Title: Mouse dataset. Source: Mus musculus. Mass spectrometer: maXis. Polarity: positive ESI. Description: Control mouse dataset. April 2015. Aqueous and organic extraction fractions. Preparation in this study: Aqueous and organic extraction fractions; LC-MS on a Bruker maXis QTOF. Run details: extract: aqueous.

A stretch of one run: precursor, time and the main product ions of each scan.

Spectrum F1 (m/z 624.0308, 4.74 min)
**> 20 %** 622.0292
**5–20 %** 477.9860 / 540.0060
**≤ 5 %** 393.9706 / 558.0157

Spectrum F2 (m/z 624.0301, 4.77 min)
**> 20 %** 622.0289
**5–20 %** 540.0054
**≤ 5 %** 393.9693 / 475.9934 / 477.9879 / 558.0165 / 624.0342

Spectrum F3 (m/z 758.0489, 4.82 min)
**> 20 %** 119.0486 / 120.0808 / 129.1009 / 166.0854 / 201.1204 / 240.1334 / 242.1156 / 244.1243 / 245.0817 / 263.1030 / 297.1616 / 426.1996 / 433.1344 / 686.8185

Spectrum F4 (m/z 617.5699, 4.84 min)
**> 20 %** 129.1008 / 130.1062 / 159.0901 / 166.0620 / 237.1333 / 320.6704 / 350.2179 / 393.9684 / 415.9733 / 476.0153 / 477.9856 / 540.0048 / 558.0160
**5–20 %** 602.0295

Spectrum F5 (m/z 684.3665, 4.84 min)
**> 20 %** 120.0832 / 129.0995 / 136.0718 / 186.1243 / 266.1567 / 540.0067 / 622.0278 / 623.0228
**5–20 %** 110.0681 / 213.0848 / 226.1636 / 290.1087 / 411.9809 / 644.0036

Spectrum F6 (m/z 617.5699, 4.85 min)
**> 20 %** 129.1018 / 159.0914 / 166.0592 / 220.1061 / 237.1352 / 238.1411 / 289.9426 / 350.2151 / 393.9679 / 415.9633 / 475.9947 / 477.9909 / 540.0008 / 558.0126

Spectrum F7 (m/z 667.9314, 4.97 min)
**> 20 %** 622.0258 / 623.0232
**5–20 %** 120.0790 / 129.0596 / 129.0998 / 213.0902 / 288.0784 / 375.1961 / 398.1981 / 403.1619 / 430.2606 / 455.9812 / 540.0153 / 611.0118

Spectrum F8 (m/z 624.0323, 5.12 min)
**> 20 %** 622.0289
**5–20 %** 540.0048
**≤ 5 %** 475.9915 / 477.9890 / 558.0158

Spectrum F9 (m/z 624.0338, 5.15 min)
**> 20 %** 622.0287
**5–20 %** 477.9893 / 540.0046 / 558.0147
**≤ 5 %** 393.9700 / 455.9875 / 624.0320

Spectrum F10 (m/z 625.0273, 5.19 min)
**> 20 %** 622.0285 / 623.0314
**5–20 %** 477.9883 / 540.0049 / 558.0167
**≤ 5 %** 393.9677 / 415.9721 / 475.9895 / 541.0082

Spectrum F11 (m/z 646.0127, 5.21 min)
**> 20 %** 129.1024 / 213.0848 / 644.0088
**5–20 %** 154.0647 / 159.0751 / 170.0260 / 201.1228 / 226.1531 / 227.1017 / 315.1384 / 378.9757 / 497.2806 / 566.8035 / 643.1848

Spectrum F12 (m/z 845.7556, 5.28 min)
**> 20 %** 102.0561 / 129.1006 / 130.1040 / 186.1232 / 187.1434 / 215.1374 / 226.1221 / 260.1047 / 261.1557 / 300.1186 / 383.1533 / 654.6174 / 659.8928 / 669.4089
